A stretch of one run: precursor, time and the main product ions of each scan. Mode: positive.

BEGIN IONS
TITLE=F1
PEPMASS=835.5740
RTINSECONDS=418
101.0948 9
175.0974 10
232.9054 7
243.1333 8
285.2339 9
309.1864 8
333.9511 7
413.1885 8
488.1074 8
503.3276 7
512.8694 8
516.0281 7
539.1885 6
768.4168 8
783.6266 6
812.0114 6
832.1998 10
835.5757 100
END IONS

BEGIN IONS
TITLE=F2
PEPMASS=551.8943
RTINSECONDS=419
82.0355 49
117.0891 100
119.0959 31
133.9464 50
179.9764 40
203.1457 37
215.1432 39
270.1773 43
277.0956 46
283.2662 44
371.2336 29
429.0238 29
435.1919 33
468.4531 41
546.9773 47
549.3301 29
END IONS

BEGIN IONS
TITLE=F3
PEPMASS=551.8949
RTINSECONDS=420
81.0303 70
87.0430 65
132.0861 59
159.1357 78
186.1168 100
197.0931 62
197.1498 89
234.1738 62
244.1637 62
255.1449 57
371.2262 51
374.2260 62
418.7805 89
487.2624 54
544.7945 57
549.0565 49
549.3669 51
551.8983 62
END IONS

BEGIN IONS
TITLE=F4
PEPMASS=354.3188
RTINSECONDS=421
75.0232 8
89.0434 7
93.0334 9
93.0709 10
101.0272 9
118.0738 8
121.0674 26
145.0708 10
153.1621 10
181.1333 9
289.2650 9
313.2931 49
331.3008 100
332.3221 7
333.3178 10
337.2734 8
349.3104 8
354.3230 64
END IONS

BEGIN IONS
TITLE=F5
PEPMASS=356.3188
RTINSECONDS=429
101.0438 14
121.0999 16
131.0898 20
149.1330 11
241.1921 10
250.2553 11
295.2820 12
310.3147 59
313.2957 17
314.2889 24
321.3172 11
331.2690 11
331.3024 34
332.3038 15
333.3213 12
338.3399 100
339.3414 34
354.3194 18
END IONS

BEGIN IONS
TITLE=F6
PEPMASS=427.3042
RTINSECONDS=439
109.0982 5
125.0899 7
140.0649 6
164.9281 3
239.2103 6
241.8283 4
286.1692 3
301.1471 4
301.2916 6
311.3033 8
321.1604 3
371.2256 4
380.1754 5
392.1709 7
425.2927 3
427.3019 100
END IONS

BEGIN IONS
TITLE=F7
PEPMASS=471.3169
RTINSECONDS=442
118.0172 78
133.1019 81
184.9381 78
206.9431 100
212.9544 56
242.2869 78
455.3228 56
469.2130 44
END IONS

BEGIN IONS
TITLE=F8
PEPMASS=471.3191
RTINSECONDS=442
87.0434 84
184.8913 64
236.0383 52
264.8520 45
308.7747 100
332.8600 39
335.1584 61
343.1366 36
424.2377 39
425.3178 43
432.9602 64
457.3527 64
468.4187 45
END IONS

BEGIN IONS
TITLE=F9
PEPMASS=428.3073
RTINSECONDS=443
143.0832 13
173.0143 17
203.9956 19
244.2100 14
389.1415 23
405.3269 26
428.3121 100
END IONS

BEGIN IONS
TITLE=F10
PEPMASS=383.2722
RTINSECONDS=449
84.0888 8
97.0984 8
156.1375 5
181.1589 6
258.1329 7
281.2956 5
303.2276 10
358.8783 6
381.1771 5
381.3121 7
383.2755 100
END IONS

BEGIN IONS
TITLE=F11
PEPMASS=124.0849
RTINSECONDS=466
102.9385 5
107.0640 8
124.0870 100
END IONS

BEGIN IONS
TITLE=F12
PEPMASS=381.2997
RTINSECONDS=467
93.0691 7
143.1062 9
321.8126 5
326.8004 5
333.2716 6
338.3358 18
361.9339 5
363.0396 12
363.1108 6
363.3326 7
379.3032 7
381.2950 100
END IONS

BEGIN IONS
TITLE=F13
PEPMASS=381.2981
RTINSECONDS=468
111.0445 9
125.0965 6
167.1788 5
181.1112 8
249.0339 5
311.1419 5
323.1241 8
338.3517 11
358.8755 6
368.3089 4
379.1704 5
379.3020 5
381.2956 100
END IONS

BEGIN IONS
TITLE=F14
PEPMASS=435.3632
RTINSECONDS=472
98.9347 11
98.9834 100
100.9879 9
116.9925 23
127.1508 11
141.0695 15
157.9945 11
194.9846 9
214.9858 8
225.8695 9
231.0193 9
248.9941 9
267.1722 12
268.1731 10
269.0399 7
355.0822 8
433.2903 11
433.3114 14
END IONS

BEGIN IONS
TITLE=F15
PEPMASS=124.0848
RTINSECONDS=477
123.0702 6
123.8917 6
124.0155 4
124.0371 14
124.0858 100
124.1148 3
END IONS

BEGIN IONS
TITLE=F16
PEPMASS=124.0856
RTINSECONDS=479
95.6765 9
124.0859 100
END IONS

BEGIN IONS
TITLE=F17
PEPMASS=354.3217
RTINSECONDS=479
77.0079 11
79.0203 14
107.0537 6
111.1146 10
128.0926 6
161.1307 7
173.1328 6
211.1680 6
313.2878 11
331.2318 11
331.2678 8
331.3017 100
331.8396 11
332.3084 15
332.8212 7
338.3505 6
349.3100 22
354.3174 37
END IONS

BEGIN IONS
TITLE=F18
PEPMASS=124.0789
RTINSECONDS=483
107.0597 100
END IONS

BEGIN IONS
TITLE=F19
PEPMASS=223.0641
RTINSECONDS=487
83.0845 33
102.9470 22
107.0878 31
114.9481 28
131.9514 36
138.9725 31
141.9375 47
166.9730 39
172.9765 20
177.9525 40
178.9531 27
180.9668 31
200.9707 100
205.1932 30
207.0341 23
207.9769 52
209.0119 29
223.0662 77
END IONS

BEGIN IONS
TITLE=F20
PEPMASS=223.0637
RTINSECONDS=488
91.0565 19
103.9544 17
109.9724 23
136.0719 22
137.9619 16
155.9619 16
159.9421 17
174.9917 30
175.9539 15
180.9789 16
189.0144 15
190.9995 55
191.9997 26
196.9790 43
198.9854 15
200.9735 68
207.0347 40
223.0658 100
END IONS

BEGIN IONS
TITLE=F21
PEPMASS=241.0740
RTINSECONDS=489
113.1331 64
183.1706 61
198.9568 59
223.0606 52
225.0445 100
END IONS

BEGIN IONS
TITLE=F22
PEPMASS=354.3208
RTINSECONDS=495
76.9995 8
85.1019 9
95.0168 14
113.0781 9
119.0838 9
129.0747 8
131.0946 16
137.1375 16
242.2693 10
285.0153 8
299.1602 9
313.2945 32
320.7876 12
323.8731 9
331.3071 100
332.3076 18
349.3116 25
354.3166 59
END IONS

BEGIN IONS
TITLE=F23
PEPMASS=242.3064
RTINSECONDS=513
85.1000 100
194.8379 18
200.9698 14
221.8928 16
END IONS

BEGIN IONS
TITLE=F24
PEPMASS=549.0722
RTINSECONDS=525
99.0813 16
108.0866 15
117.0896 88
146.1135 19
175.1338 100
176.1332 17
204.1551 8
216.1460 8
233.1762 28
234.1496 8
234.1830 15
239.1895 8
282.2778 12
283.2802 8
289.2080 11
295.2728 9
493.9971 9
547.4849 9
END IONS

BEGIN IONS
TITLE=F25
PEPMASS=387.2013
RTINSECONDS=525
93.0678 8
110.1065 11
135.0260 12
135.1188 8
149.0208 8
169.0829 10
198.1171 9
205.1942 7
255.1182 6
278.2135 8
304.1128 11
304.3082 13
341.1924 28
349.3067 5
385.2538 9
385.3427 12
387.2003 100
END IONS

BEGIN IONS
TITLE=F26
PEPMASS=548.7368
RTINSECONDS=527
108.0846 18
117.0917 100
118.0932 21
137.1059 25
146.1121 47
175.1345 65
207.9584 9
233.1731 33
234.1798 27
238.2509 9
290.7103 10
291.2169 13
296.2574 10
312.8148 9
407.3048 18
488.2962 9
545.3281 9
546.5226 9
END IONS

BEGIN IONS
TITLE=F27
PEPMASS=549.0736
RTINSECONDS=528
81.0708 11
93.9247 9
99.0795 13
101.0981 12
108.0873 17
115.0730 19
117.0909 100
136.1234 11
137.1057 14
146.1126 11
149.1386 13
157.1262 18
175.1314 64
176.1388 11
233.1753 82
251.1859 8
291.2067 13
349.2542 15
END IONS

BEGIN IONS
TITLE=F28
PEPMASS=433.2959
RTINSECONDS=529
81.0684 5
98.9843 100
116.9957 4
164.9866 3
180.9794 4
197.0102 5
207.1075 3
210.9877 5
213.0047 7
227.1818 4
407.2439 4
431.3498 7
431.3775 6
433.2935 20
END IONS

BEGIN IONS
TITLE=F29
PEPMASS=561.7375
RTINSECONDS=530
84.0422 19
87.0428 24
108.0851 17
115.0682 21
117.0913 26
118.0938 23
175.1333 26
215.1313 18
247.8289 21
273.1897 22
282.2739 25
283.2640 23
309.3277 20
310.3057 28
389.2441 18
559.3786 100
559.5143 19
559.8856 21
END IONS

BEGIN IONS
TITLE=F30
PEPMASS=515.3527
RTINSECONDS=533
87.0454 12
145.0864 11
153.0714 6
167.1414 8
251.0450 5
257.2738 9
264.2578 8
283.2652 10
308.8393 8
387.1533 6
421.2397 7
461.3273 8
475.3980 8
477.2732 10
494.5155 6
510.3420 10
513.3454 13
515.3546 100
END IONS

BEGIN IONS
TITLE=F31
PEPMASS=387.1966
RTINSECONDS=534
219.1695 5
223.0612 5
227.0706 5
283.1475 5
284.1453 5
302.1805 6
324.3369 7
330.3450 7
341.1984 6
342.2018 7
371.2857 8
385.1874 4
385.2559 21
385.3507 10
387.2003 100
END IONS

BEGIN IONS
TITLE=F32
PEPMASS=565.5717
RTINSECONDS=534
117.0445 11
117.0871 17
175.1325 15
186.1275 11
197.1184 14
227.8169 17
281.2954 21
282.2764 36
283.2838 19
299.3038 34
309.3295 12
310.3106 91
311.3235 25
312.3281 20
327.3336 13
328.3425 13
563.3751 20
565.5643 100
END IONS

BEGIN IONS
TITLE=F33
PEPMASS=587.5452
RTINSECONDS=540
106.0632 11
117.0900 16
157.1208 17
175.1370 10
207.9953 14
215.1400 17
225.9328 11
363.0558 10
371.9883 11
475.1805 13
494.0029 15
553.0276 12
558.0232 51
559.0252 13
560.0195 16
585.0521 13
585.4451 16
587.5490 100
END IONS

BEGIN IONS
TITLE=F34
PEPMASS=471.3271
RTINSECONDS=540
113.0644 10
155.0238 6
202.0881 6
202.1700 5
204.0687 6
251.0482 6
331.2653 6
344.3313 7
389.3026 6
414.0848 5
425.3080 7
427.7575 8
451.3494 5
468.2848 6
468.3241 6
469.3585 6
469.4468 7
471.3264 100
END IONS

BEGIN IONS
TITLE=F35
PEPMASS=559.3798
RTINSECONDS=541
124.0846 10
131.0740 8
146.0855 9
163.1497 7
183.0872 8
203.1239 14
224.0476 9
233.1765 6
282.2767 16
283.2540 8
299.1516 7
303.9096 8
311.2989 9
341.1865 7
390.3631 10
556.3597 8
557.4898 10
559.3837 100
END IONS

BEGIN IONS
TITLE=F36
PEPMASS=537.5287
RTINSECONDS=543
87.0426 14
113.0629 13
117.0948 17
119.0878 13
124.1202 10
175.1348 9
203.1217 14
223.0576 10
232.9118 9
281.2923 9
282.2802 100
283.2738 10
299.3081 29
337.1942 8
374.0903 9
411.0550 9
535.4328 13
537.5366 34
END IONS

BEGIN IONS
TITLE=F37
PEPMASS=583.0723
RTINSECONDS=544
99.0803 53
117.0904 100
175.1296 63
177.1165 31
186.1237 63
215.1465 55
227.8195 30
244.1561 40
247.8275 34
273.1933 62
282.2815 34
302.2144 35
310.3159 38
438.2957 37
475.1850 30
495.8357 44
558.0237 98
559.8810 36
END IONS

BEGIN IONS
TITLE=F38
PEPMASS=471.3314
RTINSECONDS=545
85.0641 15
157.1031 7
203.0060 6
243.2978 8
415.2107 8
427.2906 6
445.1489 7
469.2109 6
469.3519 5
471.3295 100
END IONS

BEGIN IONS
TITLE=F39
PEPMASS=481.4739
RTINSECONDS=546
87.0444 29
117.0875 6
175.1366 7
186.2104 6
225.2320 15
226.2184 77
227.2229 9
243.2474 19
254.2492 7
281.2932 19
282.2433 6
282.2742 44
296.2963 6
299.3057 10
309.3470 6
393.3078 9
423.4076 7
481.4783 100
END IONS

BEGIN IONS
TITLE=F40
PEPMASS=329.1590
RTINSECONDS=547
79.0528 8
164.1532 10
171.0797 9
205.0459 6
221.1351 11
234.8981 8
235.8994 8
283.1537 22
284.1281 11
309.0523 7
310.3054 15
311.3124 10
321.8879 6
327.2469 10
329.1573 100
END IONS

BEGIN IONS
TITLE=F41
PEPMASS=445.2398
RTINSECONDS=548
85.0275 6
156.0938 6
185.1303 6
191.1033 9
223.0594 8
225.0355 7
280.8139 9
317.1555 7
325.0006 7
327.2256 9
341.1994 7
395.1565 7
399.2426 11
423.2080 7
427.1767 12
443.2938 14
443.3371 61
445.2412 100
END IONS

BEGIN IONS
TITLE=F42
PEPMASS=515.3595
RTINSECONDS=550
99.0810 7
115.0743 11
190.8972 6
211.0986 6
256.2734 8
257.2627 8
267.1803 7
283.2601 8
284.2637 5
301.7870 8
344.9722 6
363.1758 5
372.0162 8
383.1762 5
432.3582 7
512.4775 5
513.3235 6
515.3553 100
END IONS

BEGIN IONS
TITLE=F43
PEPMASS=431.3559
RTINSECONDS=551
98.9846 34
151.0734 13
165.0526 11
165.0922 9
167.0722 19
177.0991 8
179.0721 8
185.1353 4
189.0827 4
203.1004 4
207.1064 7
248.1794 6
291.3207 5
367.3357 4
387.9783 4
429.2877 28
429.3474 9
431.3514 100
END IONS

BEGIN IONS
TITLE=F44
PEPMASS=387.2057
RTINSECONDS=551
133.1021 7
205.1950 8
277.2195 6
283.1459 7
299.0664 14
313.1208 9
339.3445 5
341.1951 22
385.2232 5
385.2643 40
385.2972 20
385.3459 7
387.2011 100
END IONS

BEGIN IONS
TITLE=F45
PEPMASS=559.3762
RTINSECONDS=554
84.0472 9
90.9780 9
139.0767 8
225.1111 7
233.1231 8
259.1761 7
261.1602 6
262.0261 7
310.3009 9
311.2845 7
469.3030 6
513.3593 6
515.3205 7
515.3983 7
556.3618 11
557.4062 7
557.5422 13
559.3810 100
END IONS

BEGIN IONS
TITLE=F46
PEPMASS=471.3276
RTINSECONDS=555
127.0355 5
140.0666 6
147.0777 5
162.9075 5
181.1267 5
213.1395 6
233.2233 7
235.0849 7
251.0472 5
339.8668 4
410.4104 4
435.3409 4
455.2680 5
469.1026 6
469.2392 4
469.4415 6
471.3317 100
END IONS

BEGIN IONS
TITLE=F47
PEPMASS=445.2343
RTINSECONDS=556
107.9640 6
116.9926 7
117.0815 5
135.0822 6
148.1213 5
149.0272 11
165.0764 8
166.0958 11
167.0360 11
279.2093 8
299.1697 6
353.2288 6
385.0914 6
399.2380 8
406.9758 9
442.2458 6
443.3307 43
445.2400 100
END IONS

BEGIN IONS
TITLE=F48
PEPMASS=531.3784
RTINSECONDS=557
103.0367 8
117.0878 6
119.0847 6
133.0999 6
177.1630 9
198.9148 14
231.1515 10
234.0770 8
235.2044 6
235.2489 8
242.2848 7
269.1339 6
282.2512 5
307.1053 6
331.2169 9
511.3925 9
529.3635 13
531.3853 100
END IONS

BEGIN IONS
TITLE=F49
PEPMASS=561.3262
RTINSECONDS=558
101.0884 6
203.1300 6
272.1483 6
281.2890 6
282.2778 100
299.3032 16
307.1173 6
309.3273 17
310.3110 77
327.3386 33
363.1694 6
451.0523 9
452.2941 5
515.3290 12
559.2021 5
559.3763 79
559.5142 23
561.3246 81
END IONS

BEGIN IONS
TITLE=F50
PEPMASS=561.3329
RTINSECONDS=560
90.9723 7
179.1040 10
190.9033 10
233.1765 9
281.2997 10
282.2805 100
283.1595 7
299.2980 14
309.3297 18
310.3127 97
327.3356 27
384.7602 7
458.2777 7
505.3516 11
515.3132 11
515.3748 8
559.3846 87
559.5208 16
END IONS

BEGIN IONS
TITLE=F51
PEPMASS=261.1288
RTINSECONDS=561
96.0884 6
121.1041 9
204.1043 6
259.2513 10
261.1327 100
END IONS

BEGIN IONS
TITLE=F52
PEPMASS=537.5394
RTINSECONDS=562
87.0435 13
192.9044 5
225.0499 5
254.2452 6
256.2617 8
282.2805 100
283.2740 17
284.8119 5
285.0103 8
285.3036 5
299.2787 6
299.3026 17
311.2953 8
335.1642 6
345.2516 5
518.4628 6
519.2986 5
537.5388 42
END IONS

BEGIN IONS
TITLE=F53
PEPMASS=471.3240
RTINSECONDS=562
117.0951 4
136.1219 2
143.1697 4
155.0193 3
171.1020 3
203.1525 2
233.1724 3
284.8119 4
354.2885 5
399.1141 4
423.3285 5
426.3483 3
468.1765 4
468.5622 3
468.8252 3
469.3049 3
469.3782 6
471.3283 100
END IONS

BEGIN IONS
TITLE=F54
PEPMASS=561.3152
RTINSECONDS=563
184.0823 5
192.9106 6
282.2779 66
283.2848 12
299.3032 22
309.3286 9
310.3104 88
311.3212 5
327.3372 10
365.1826 6
411.2773 9
444.1010 6
457.2764 8
476.2699 9
515.3170 10
558.4086 10
559.3158 6
559.3768 100
END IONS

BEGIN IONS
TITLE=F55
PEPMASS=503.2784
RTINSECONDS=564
123.0391 7
179.0657 7
220.1203 5
273.1114 6
303.2356 8
330.3123 5
335.2772 7
431.3264 5
457.2758 13
458.2896 5
470.4534 4
473.2719 4
484.2936 5
501.3018 8
501.3493 9
503.2834 100
END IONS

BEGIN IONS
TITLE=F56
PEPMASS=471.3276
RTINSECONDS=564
177.1670 9
184.8978 7
190.9053 9
205.0867 10
223.0721 5
250.9189 5
259.2262 4
292.8106 4
293.0806 4
313.2705 6
371.2333 5
427.2689 6
443.2418 5
455.0758 7
468.3905 6
469.3596 8
471.3324 100
END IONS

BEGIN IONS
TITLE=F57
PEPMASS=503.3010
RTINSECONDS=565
116.0725 42
119.0862 35
157.0805 49
162.9080 43
179.1480 32
183.9549 66
219.0902 49
269.7907 34
335.1593 43
357.1803 45
407.3578 29
411.2645 43
437.1965 31
457.2696 63
486.4715 37
501.3227 100
501.4113 32
501.4788 45
END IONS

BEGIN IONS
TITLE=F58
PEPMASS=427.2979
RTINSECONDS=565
112.0323 6
141.0900 5
179.0704 4
179.1051 5
189.0923 5
207.0981 4
229.1557 6
243.1992 7
258.1125 7
368.2969 5
413.1575 3
425.1938 6
425.2918 4
427.3032 100
END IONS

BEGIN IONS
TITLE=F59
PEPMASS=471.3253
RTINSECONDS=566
83.0849 4
89.0587 4
90.9790 5
123.1168 5
149.0923 4
163.1070 4
206.1294 4
249.1600 5
303.1134 4
317.3207 5
335.1494 4
374.3088 6
408.7947 4
468.3380 4
468.4060 8
468.9958 4
469.2359 6
471.3301 100
END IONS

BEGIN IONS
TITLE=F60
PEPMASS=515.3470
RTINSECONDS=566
84.0456 60
99.0775 77
117.0891 53
141.0676 44
190.9001 60
208.9107 58
262.1801 51
267.1758 72
283.2631 63
286.8635 60
300.7762 63
311.8378 58
327.2055 44
389.2426 58
391.2798 53
460.3107 56
479.4047 60
512.5020 100
END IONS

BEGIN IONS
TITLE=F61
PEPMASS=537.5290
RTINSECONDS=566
87.0443 11
145.0834 6
159.1310 6
203.1188 7
213.0936 7
233.1785 6
274.0663 6
281.2944 14
282.2801 100
282.3235 7
283.2854 27
286.0265 7
299.3058 12
373.0962 10
481.3552 6
535.1141 6
535.3419 10
537.5328 48
END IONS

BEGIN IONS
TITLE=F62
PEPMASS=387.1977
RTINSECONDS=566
113.0572 5
123.1175 5
128.1064 5
165.0841 6
243.2770 11
313.2073 6
338.8649 9
339.3470 17
341.1843 11
385.2503 34
385.2861 10
387.1971 100
END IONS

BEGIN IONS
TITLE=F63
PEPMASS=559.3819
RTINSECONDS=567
80.9477 9
87.0427 12
88.0476 9
211.1590 7
243.2775 7
266.9634 8
277.2201 7
308.2947 6
311.2918 6
381.2485 6
429.2859 7
503.4156 7
515.3152 7
539.4094 7
556.2903 8
557.4050 8
557.5191 6
559.3797 100
END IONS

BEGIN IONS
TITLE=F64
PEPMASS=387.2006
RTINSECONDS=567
108.0961 11
207.0840 4
225.0418 5
228.9925 7
241.2345 6
265.2103 4
295.1949 7
327.0710 5
338.3499 7
341.1978 15
368.2375 7
385.1932 6
385.2495 19
385.2812 13
387.1967 100
END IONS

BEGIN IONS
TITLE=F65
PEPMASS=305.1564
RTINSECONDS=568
111.1125 8
136.0851 9
303.1071 10
303.1344 20
305.1555 100
END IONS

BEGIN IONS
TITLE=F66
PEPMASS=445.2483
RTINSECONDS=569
83.0683 10
177.0484 6
203.1824 9
275.1518 10
278.1919 6
285.1221 10
299.1775 13
317.2537 11
341.1949 9
343.2221 10
358.1894 9
359.0215 8
375.8649 10
391.4225 10
399.2385 35
401.2475 7
442.3420 6
443.3286 100
END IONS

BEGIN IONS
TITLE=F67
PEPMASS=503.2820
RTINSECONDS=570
98.9799 5
140.0674 4
152.0847 9
159.0704 6
164.0341 5
168.0392 4
197.1216 6
233.1706 6
239.0437 5
288.2066 6
311.1793 9
319.1358 5
349.2604 5
399.2339 12
457.2793 30
500.1677 8
501.3629 24
503.2868 100
END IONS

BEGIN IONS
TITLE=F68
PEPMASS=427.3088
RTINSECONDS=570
86.1051 59
87.0450 85
179.0844 59
188.1175 69
235.2149 74
283.2629 41
284.2206 41
285.8073 64
303.2952 49
337.3014 41
354.2362 51
360.0092 46
365.1953 97
365.2678 69
403.7646 100
424.4917 74
425.2860 54
425.3562 49
END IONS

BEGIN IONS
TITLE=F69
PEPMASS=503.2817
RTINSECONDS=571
97.0630 3
149.1302 5
167.1430 5
185.1488 6
201.0693 3
217.1568 3
238.1034 6
245.0507 3
255.2671 4
394.9856 4
400.2291 4
411.2742 3
419.9884 3
449.2204 5
457.2984 3
482.2053 3
501.3354 13
503.2792 100
END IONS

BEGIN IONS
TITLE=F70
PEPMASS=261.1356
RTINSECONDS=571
87.0424 59
93.0725 100
219.1623 65
231.1704 53
END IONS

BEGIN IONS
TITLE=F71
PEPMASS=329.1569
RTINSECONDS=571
98.9840 8
224.2019 6
263.8852 8
283.1484 11
285.1572 7
311.1262 6
313.2415 6
324.9285 6
327.0711 6
327.1953 8
327.3434 8
329.1591 100
END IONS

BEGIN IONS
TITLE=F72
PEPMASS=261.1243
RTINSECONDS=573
177.0164 86
227.0553 100
END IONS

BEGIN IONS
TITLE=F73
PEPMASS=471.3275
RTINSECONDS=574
149.1296 7
213.1575 5
232.1069 5
273.2669 5
301.1032 4
301.8429 7
373.1305 6
426.9479 4
451.2029 6
451.2618 10
468.2689 4
468.3133 5
468.3441 3
468.4189 13
469.3475 4
469.4498 4
471.3285 100
END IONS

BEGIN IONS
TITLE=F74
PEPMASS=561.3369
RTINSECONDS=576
84.0432 9
164.8207 8
173.1517 8
177.1137 8
205.1120 7
245.8898 6
281.2706 8
282.2800 37
282.3170 8
283.2891 7
299.3053 15
310.3127 45
323.2667 7
337.2309 7
515.3215 16
536.8656 7
559.3825 100
559.5165 29
END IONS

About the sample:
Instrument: maXis
Study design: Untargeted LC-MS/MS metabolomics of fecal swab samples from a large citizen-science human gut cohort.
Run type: blank
Title: AmericanGut3K dataset
Tags: Fecal
